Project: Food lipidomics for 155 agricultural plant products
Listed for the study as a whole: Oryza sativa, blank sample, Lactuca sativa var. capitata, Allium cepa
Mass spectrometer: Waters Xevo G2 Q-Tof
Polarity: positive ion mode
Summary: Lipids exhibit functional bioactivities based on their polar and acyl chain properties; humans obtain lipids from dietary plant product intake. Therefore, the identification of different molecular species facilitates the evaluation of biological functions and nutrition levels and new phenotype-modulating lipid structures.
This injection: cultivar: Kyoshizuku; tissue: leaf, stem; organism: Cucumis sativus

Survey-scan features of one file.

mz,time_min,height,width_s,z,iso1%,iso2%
594.477,6.72,3.6e2,2,-,-,-
928.788,6.72,3.6e2,4,-,-,-
147.933,6.73,8.9e2,5,-,-,-
874.603,6.73,3.7e2,3,-,-,-
780.565,6.73,7.8e2,6,-,-,-
427.375,6.73,7.7e2,2,-,-,-
782.569,6.73,6.1e2,3,1,52,-
693.431,6.73,4.7e2,4,-,-,-
885.711,6.73,3.5e2,5,-,-,-
778.538,6.74,1.1e3,32,-,-,-
1464.954,6.74,9.9e2,3,-,-,-
780.553,6.74,7.8e2,7,-,-,-
170.123,6.74,7.1e2,2,-,-,-
151.122,6.74,5.9e2,8,-,-,-
338.340,6.74,4.5e2,14,-,-,-
199.169,6.74,3.6e2,7,-,-,-
1058.825,6.75,9.1e2,6,-,-,-
908.529,6.75,6.7e2,8,-,-,-
895.562,6.75,5.7e2,9,-,-,-
734.670,6.75,3.8e2,2,-,-,-
712.491,6.76,1.6e3,8,-,-,-
535.508,6.76,1.5e3,15,-,-,-
872.695,6.76,1.2e3,2,-,-,-
762.688,6.76,7.6e2,3,-,-,-
853.639,6.76,5.4e2,5,-,-,-
552.530,6.76,4.7e2,8,-,-,-
711.464,6.76,4.1e2,3,-,-,-
892.532,6.76,7.3e2,2,-,-,-
142.123,6.76,5.3e2,5,-,-,-
712.670,6.77,1.0e3,3,-,-,-
171.148,6.77,1.0e3,4,-,-,-
872.735,6.77,3.9e2,6,-,-,-
757.548,6.78,9.4e2,3,-,-,-
1059.823,6.78,6.8e2,5,-,-,-
536.512,6.78,5.4e2,8,-,-,-
759.582,6.78,4.8e2,4,-,-,-
853.619,6.78,4.3e2,3,-,-,-
856.679,6.78,3.7e2,3,-,-,-
907.535,6.79,9.3e2,3,-,-,-
183.148,6.79,6.1e2,10,-,-,-
139.120,6.79,5.2e2,5,-,-,-
740.685,6.79,3.7e2,4,-,-,-
874.590,6.79,3.6e2,12,-,-,-
894.552,6.79,1.0e3,3,-,-,-
190.958,6.79,1.0e3,5,-,-,-
1438.982,6.79,9.4e2,13,-,-,-
712.474,6.79,7.4e2,3,-,-,-
1440.978,6.79,4.2e2,3,-,-,-
1467.969,6.79,3.6e2,3,-,-,-
391.276,6.80,1.3e3,4,-,-,-
758.578,6.80,9.0e2,5,-,-,-
715.498,6.80,6.9e2,2,-,-,-
537.445,6.80,4.4e2,5,-,-,-
710.478,6.81,1.4e3,6,-,-,-
712.509,6.81,1.1e3,5,-,-,-
695.461,6.81,7.4e2,4,-,-,-
1052.826,6.81,5.0e2,9,-,-,-
338.344,6.81,3.5e2,4,-,-,-
565.540,6.81,3.4e2,4,-,-,-
744.690,6.82,1.6e3,3,-,-,-
437.467,6.82,7.9e2,7,-,-,-
858.706,6.82,7.8e2,4,-,-,-
892.541,6.82,7.7e2,2,-,-,-
737.601,6.82,4.9e2,2,-,-,-
437.474,6.83,1.1e3,5,-,-,-
898.710,6.83,8.7e2,4,-,-,-
593.478,6.83,7.0e2,7,-,-,-
810.552,6.83,5.1e2,3,-,-,-
715.512,6.83,5.0e2,3,-,-,-
580.463,6.84,1.2e3,8,-,-,-
862.693,6.84,1.1e3,5,-,-,-
683.638,6.84,1.0e3,4,-,-,-
128.109,6.84,7.8e2,7,-,-,-
857.532,6.84,7.7e2,4,-,-,-
189.164,6.84,5.7e2,3,-,-,-
327.305,6.84,5.7e2,4,-,-,-
565.568,6.84,4.4e2,7,-,-,-
158.154,6.84,3.5e2,3,-,-,-
1008.807,6.85,1.2e3,3,1,83,-
139.124,6.85,5.9e2,12,-,-,-
111.092,6.85,5.7e2,6,-,-,-
191.182,6.85,5.6e2,5,-,-,-
693.446,6.85,5.3e2,6,-,-,-
203.179,6.85,4.5e2,5,-,-,-
1469.935,6.85,4.2e2,5,1,66,-
341.318,6.85,3.8e2,4,-,-,-
409.385,6.85,3.4e2,6,-,-,-
730.687,6.86,1.4e3,4,1,59,-
744.703,6.86,1.4e3,3,1,62,-
689.499,6.86,1.0e3,17,-,-,-
710.703,6.86,8.8e2,7,-,-,-
757.698,6.86,8.2e2,5,-,-,-
759.569,6.86,5.2e2,20,-,-,-
652.511,6.86,5.0e2,4,-,-,-
279.159,6.86,3.6e2,3,-,-,-
716.520,6.87,9.6e2,8,-,-,-
859.701,6.87,5.0e2,4,-,-,-
910.753,6.87,4.6e2,6,-,-,-
149.134,6.87,4.2e2,5,-,-,-
635.595,6.88,9.7e2,7,1,43,-
907.264,6.88,9.5e2,5,-,-,-
908.265,6.88,9.2e2,4,-,-,-
895.543,6.88,8.1e2,15,1,28,-
814.673,6.88,7.2e2,5,-,-,-
1448.985,6.88,6.3e2,9,-,-,-
125.105,6.88,5.3e2,17,-,-,-
760.596,6.88,5.3e2,7,-,-,-
842.606,6.88,4.1e2,7,-,-,-
906.264,6.89,9.8e2,3,-,-,-
901.026,6.89,6.2e2,4,-,-,-
1011.852,6.89,5.8e2,4,-,-,-
199.168,6.89,4.5e2,3,-,-,-
873.585,6.90,1.4e3,8,-,-,-
714.503,6.90,1.2e3,16,1,38,-
870.622,6.90,5.7e2,8,-,-,-
155.119,6.90,5.5e2,10,-,-,-
151.122,6.90,5.1e2,10,-,-,-
183.151,6.90,5.0e2,9,-,-,-
792.558,6.90,4.3e2,9,-,-,-
551.434,6.90,3.8e2,10,-,-,-
1439.977,6.92,1.0e3,6,-,-,-
713.499,6.92,7.4e2,5,-,-,-
997.714,6.92,5.9e2,2,-,-,-
673.475,6.92,5.1e2,6,-,-,-
926.752,6.92,3.9e2,7,-,-,-
829.695,6.93,9.1e2,5,1,78,-
691.506,6.93,6.3e2,4,-,-,-
616.598,6.93,5.8e2,6,-,-,-
961.709,6.93,4.2e2,5,-,-,-
886.717,6.93,3.6e2,5,-,-,-
887.613,6.94,1.1e3,4,1,28,-
711.477,6.94,4.7e2,3,-,-,-
782.650,6.95,4.5e2,5,1,59,-
747.621,6.95,4.3e2,7,-,-,-
896.697,6.96,1.1e3,3,-,-,-
812.652,6.96,8.4e2,7,-,-,-
714.535,6.96,4.7e2,6,-,-,-
427.380,6.96,4.1e2,4,-,-,-
748.620,6.96,3.7e2,7,-,-,-
886.759,6.97,7.6e2,4,-,-,-
693.454,6.97,4.5e2,19,-,-,-
392.289,6.97,3.9e2,6,-,-,-
747.603,6.98,8.7e2,5,-,-,-
757.554,6.98,8.2e2,6,-,-,-
1011.853,6.98,6.6e2,6,-,-,-
552.439,6.98,6.0e2,6,-,-,-
887.738,6.98,5.7e2,6,-,-,-
594.481,6.98,5.3e2,3,-,-,-
1470.946,6.98,4.9e2,6,-,-,-
898.733,6.98,4.9e2,6,-,-,-
925.725,6.98,4.8e2,8,-,-,-
1439.010,6.98,4.1e2,10,-,-,-
553.440,6.99,1.4e3,10,-,-,-
758.559,6.99,9.1e2,9,-,-,-
870.690,6.99,5.8e2,9,-,-,-
847.286,7.00,9.3e2,4,1,83,-
1414.963,7.00,5.9e2,6,-,-,-
537.426,7.00,5.2e2,4,-,-,-
1010.854,7.01,1.1e3,5,-,-,-
918.746,7.01,1.1e3,3,-,-,-
846.293,7.01,1.0e3,3,-,-,-
897.710,7.01,6.8e2,3,-,-,-
713.491,7.01,6.8e2,21,-,-,-
711.467,7.01,5.6e2,4,-,-,-
111.094,7.01,4.4e2,8,-,-,-
581.466,7.01,1.5e3,8,-,-,-
873.569,7.01,1.2e3,8,-,-,-
847.296,7.01,1.0e3,6,-,-,-
782.574,7.01,4.8e2,17,-,-,-
829.635,7.01,3.7e2,6,-,-,-
554.442,7.02,5.3e2,3,-,-,-
543.499,7.02,5.1e2,21,-,-,-
747.536,7.02,4.9e2,3,-,-,-
697.630,7.02,4.6e2,5,-,-,-
695.463,7.02,3.9e2,5,-,-,-
784.539,7.02,3.9e2,3,-,-,-
785.568,7.02,3.6e2,3,-,-,-
569.429,7.02,3.5e2,3,-,-,-
908.516,7.02,3.4e2,4,-,-,-
924.753,7.03,7.0e2,2,-,-,-
691.517,7.03,5.5e2,5,-,-,-
895.530,7.03,5.3e2,5,-,-,-
171.153,7.03,4.5e2,4,-,-,-
806.740,7.03,4.3e2,6,-,-,-
301.218,7.03,3.8e2,6,-,-,-
870.607,7.03,3.4e2,6,-,-,-
415.424,7.04,1.1e3,5,-,-,-
217.200,7.04,4.1e2,6,-,-,-
1438.973,7.04,3.6e2,2,-,-,-
1445.941,7.04,3.4e2,8,-,-,-
1462.969,7.05,7.2e2,6,-,-,-
907.519,7.06,5.8e2,22,1,89,-
912.749,7.06,5.0e2,10,-,-,-
872.605,7.08,1.3e3,7,-,-,-
912.765,7.08,1.1e3,5,-,-,-
941.657,7.08,7.7e2,7,-,-,-
191.180,7.08,5.8e2,10,-,-,-
688.510,7.11,8.6e2,11,-,-,-
885.695,7.11,7.2e2,6,-,-,-
552.424,7.11,7.1e2,9,-,-,-
1414.988,7.11,5.6e2,11,-,-,-
392.295,7.11,3.6e2,8,-,-,-
163.149,7.11,3.5e2,7,-,-,-
205.201,7.11,3.4e2,5,-,-,-
928.740,7.13,1.8e3,6,-,-,-
1467.001,7.13,1.1e3,13,1,79,37
690.507,7.16,1.7e3,27,-,-,-
688.485,7.16,1.7e3,12,-,-,-
882.689,7.16,1.6e3,11,-,-,-
711.482,7.16,6.3e2,15,-,-,-
137.108,7.16,3.5e2,14,-,-,-
870.627,7.19,5.8e2,10,-,-,-
1464.965,7.19,5.2e2,12,-,-,-
909.525,7.19,3.6e2,15,-,-,-
758.569,7.23,1.1e3,17,-,-,-
978.793,7.23,9.6e2,6,-,-,-
767.662,7.23,9.3e2,9,-,-,-
910.733,7.23,7.6e2,9,1,48,-
155.118,7.23,7.6e2,25,-,-,-
784.574,7.23,7.3e2,17,-,-,-
911.719,7.23,6.3e2,7,-,-,-
573.488,7.23,5.6e2,13,-,-,-
970.768,7.23,5.4e2,7,-,-,-
1449.975,7.23,4.6e2,9,-,-,-
1442.978,7.23,4.6e2,10,-,-,-
1416.988,7.23,3.8e2,14,-,-,-
1467.027,7.24,7.1e2,12,-,-,-
894.728,7.24,6.5e2,11,-,-,-
891.539,7.24,6.2e2,7,-,-,-
691.512,7.24,5.5e2,9,-,-,-
931.072,7.24,4.2e2,6,-,-,-
718.542,7.24,4.2e2,14,-,-,-
848.778,7.24,4.1e2,15,-,-,-
921.759,7.24,3.7e2,8,-,-,-
700.666,7.24,3.7e2,6,-,-,-
898.731,7.26,1.0e3,7,1,33,-
914.779,7.26,9.6e2,4,-,-,-
575.500,7.26,5.0e2,13,-,-,-
279.163,7.26,5.0e2,9,-,-,-
652.641,7.26,4.9e2,6,-,-,-
820.630,7.27,1.0e3,7,-,-,-
894.557,7.27,8.5e2,12,-,-,-
907.542,7.27,4.9e2,12,-,-,-
128.104,7.27,4.4e2,5,-,-,-
537.436,7.28,1.6e3,16,-,-,-
879.723,7.28,1.4e3,4,-,-,-
563.542,7.28,5.9e2,7,-,-,-
671.459,7.28,5.5e2,7,-,-,-
1442.997,7.28,3.8e2,10,-,-,-
703.617,7.28,3.5e2,5,-,-,-
710.472,7.30,1.2e3,12,-,-,-
653.403,7.30,7.3e2,6,-,-,-
864.650,7.30,5.7e2,7,-,-,-
543.476,7.30,4.8e2,13,-,-,-
726.668,7.30,4.5e2,6,-,-,-
915.535,7.31,1.1e3,5,2,129,-
190.963,7.31,9.2e2,7,-,-,-
663.625,7.31,8.8e2,5,1,43,-
183.149,7.31,6.6e2,18,-,-,-
696.466,7.31,5.3e2,5,-,-,-
338.349,7.31,4.5e2,5,-,-,-
167.034,7.31,4.3e2,10,-,-,-
443.370,7.31,4.0e2,6,-,-,-
1468.025,7.31,3.4e2,5,-,-,-
917.052,7.32,9.0e2,8,-,-,-
980.287,7.32,7.8e2,5,1,76,-
917.539,7.32,5.2e2,6,-,-,-
889.527,7.32,5.0e2,4,2,100,-
698.677,7.33,1.3e3,2,-,-,-
713.493,7.33,8.4e2,5,-,-,-
926.762,7.33,5.1e2,8,-,-,-
279.159,7.33,4.7e2,4,-,-,-
128.107,7.34,7.7e2,5,-,-,-
693.452,7.34,5.0e2,16,-,-,-
392.284,7.34,4.7e2,11,-,-,-
534.427,7.35,7.9e2,4,-,-,-
711.488,7.35,7.0e2,3,-,-,-
896.541,7.35,6.8e2,4,-,-,-
427.374,7.35,6.4e2,27,-,-,-
892.047,7.35,5.1e2,3,-,-,-
628.587,7.35,4.9e2,6,-,-,-
129.103,7.35,4.5e2,22,-,-,-
907.527,7.35,3.8e2,3,-,-,-
758.391,7.35,4.4e2,3,-,-,-
894.535,7.35,1.1e3,3,-,-,-
840.693,7.35,9.7e2,2,-,-,-
889.545,7.35,8.3e2,4,1,75,-
1038.878,7.35,7.9e2,2,-,-,-
171.153,7.35,7.7e2,3,-,-,-
921.562,7.35,5.4e2,3,-,-,-
869.739,7.35,4.9e2,4,-,-,-
924.751,7.35,4.8e2,9,-,-,-
155.121,7.35,4.5e2,2,-,-,-
705.639,7.35,3.9e2,3,-,-,-
465.498,7.36,9.5e2,2,-,-,-
752.681,7.36,5.1e2,4,-,-,-
881.727,7.36,3.6e2,2,-,-,-
908.762,7.36,1.4e3,3,1,51,-
169.134,7.36,1.4e3,63,-,-,-
893.558,7.36,1.1e3,5,-,-,-
553.435,7.36,6.7e2,3,-,-,-
757.564,7.36,6.2e2,3,-,-,-
907.749,7.36,6.2e2,4,-,-,-
795.627,7.36,4.8e2,2,-,-,-
464.518,7.36,4.5e2,5,-,-,-
602.594,7.37,5.2e2,4,1,33,-
1039.878,7.37,5.0e2,5,-,-,-
552.434,7.37,4.2e2,3,-,-,-
912.582,7.37,4.0e2,8,-,-,-
907.762,7.37,7.6e2,6,-,-,-
540.474,7.37,4.6e2,3,-,-,-
782.567,7.37,4.3e2,3,-,-,-
938.752,7.37,3.4e2,2,-,-,-
183.147,7.38,8.1e2,13,-,-,-
534.420,7.39,9.9e2,5,-,-,-
324.287,7.39,5.3e2,4,-,-,-
747.618,7.39,4.8e2,8,-,-,-
857.740,7.39,3.8e2,6,-,-,-
869.730,7.39,3.4e2,4,-,-,-
616.570,7.40,9.7e2,4,1,49,-
758.568,7.40,8.0e2,4,-,-,-
125.109,7.40,7.1e2,13,-,-,-
1025.842,7.40,6.6e2,5,1,71,-
943.748,7.40,4.7e2,6,-,-,-
169.129,7.41,1.3e3,4,-,-,-
914.792,7.41,9.3e2,8,1,77,-
1039.898,7.41,5.0e2,6,-,-,-
199.170,7.41,4.2e2,5,-,-,-
251.188,7.41,3.6e2,10,-,-,-
922.300,7.42,9.7e2,3,-,-,-
921.312,7.42,8.4e2,6,-,-,-
651.404,7.42,4.4e2,9,-,-,-
907.777,7.42,4.1e2,9,-,-,-
908.535,7.42,3.9e2,11,-,-,-
444.386,7.42,3.8e2,5,-,-,-
790.702,7.42,3.8e2,9,-,-,-
902.042,7.43,6.7e2,4,-,-,-
740.682,7.43,6.6e2,9,1,54,-
111.092,7.43,5.8e2,16,-,-,-
1023.862,7.43,5.5e2,7,-,-,-
1024.842,7.45,1.5e3,7,-,-,-
906.754,7.45,1.3e3,5,-,-,-
893.543,7.45,1.1e3,16,-,-,-
891.060,7.45,1.0e3,6,-,-,-
1022.844,7.45,9.7e2,7,-,-,-
907.518,7.45,7.9e2,9,-,-,-
713.514,7.45,5.0e2,6,-,-,-
778.705,7.45,4.4e2,6,-,-,-
715.515,7.45,4.0e2,11,-,-,-
1026.822,7.45,3.8e2,9,-,-,-
898.712,7.47,1.2e3,10,-,-,-
689.494,7.47,1.1e3,16,-,-,-
750.696,7.47,8.6e2,9,-,-,-
922.786,7.47,6.5e2,11,-,-,-
1010.828,7.47,6.1e2,6,-,-,-
949.814,7.47,3.4e2,9,-,-,-
876.599,7.50,9.4e2,7,-,-,-
912.751,7.50,7.7e2,6,-,-,-
537.335,7.50,5.0e2,9,-,-,-
548.547,7.52,1.5e3,6,-,-,-
829.712,7.52,1.0e3,8,-,-,-
1182.803,7.52,8.8e2,7,-,-,-
643.339,7.52,7.6e2,9,-,-,-
782.576,7.52,4.4e2,12,-,-,-
142.124,7.52,4.0e2,10,-,-,-
903.058,7.52,3.4e2,7,-,-,-
916.807,7.54,1.5e3,9,-,-,-
714.519,7.54,8.7e2,13,-,-,-
643.350,7.54,7.4e2,9,-,-,-
573.499,7.54,6.6e2,8,-,-,-
760.584,7.54,5.0e2,10,-,-,-
409.384,7.56,1.3e3,10,-,-,-
916.789,7.56,1.1e3,6,-,-,-
575.499,7.56,5.8e2,14,-,-,-
759.570,7.56,5.2e2,10,-,-,-
335.263,7.56,4.2e2,8,-,-,-
786.592,7.56,3.4e2,12,-,-,-
714.505,7.57,1.6e3,19,-,-,-
881.746,7.57,1.5e3,5,-,-,-
890.556,7.57,8.7e2,21,-,-,-
619.635,7.57,7.8e2,5,-,-,-
843.734,7.58,1.7e3,5,-,-,-
880.736,7.58,1.5e3,13,-,-,-
891.546,7.58,1.4e3,4,-,-,-
892.061,7.58,8.4e2,13,-,-,-
427.383,7.58,7.3e2,10,-,-,-
167.035,7.58,4.3e2,7,-,-,-
1183.780,7.58,3.9e2,6,-,-,-
189.162,7.58,3.6e2,5,-,-,-
778.681,7.58,3.5e2,10,-,-,-
834.787,7.58,3.5e2,8,-,-,-
1050.881,7.58,3.4e2,3,-,-,-
1180.776,7.59,1.4e3,9,-,-,-
714.493,7.59,1.2e3,5,-,-,-
543.482,7.59,6.0e2,12,-,-,-
347.274,7.59,4.6e2,5,-,-,-
573.485,7.59,4.4e2,6,-,-,-
917.032,7.59,3.6e2,11,-,-,-
1469.038,7.59,3.4e2,16,-,-,-
177.164,7.60,1.5e3,10,-,-,-
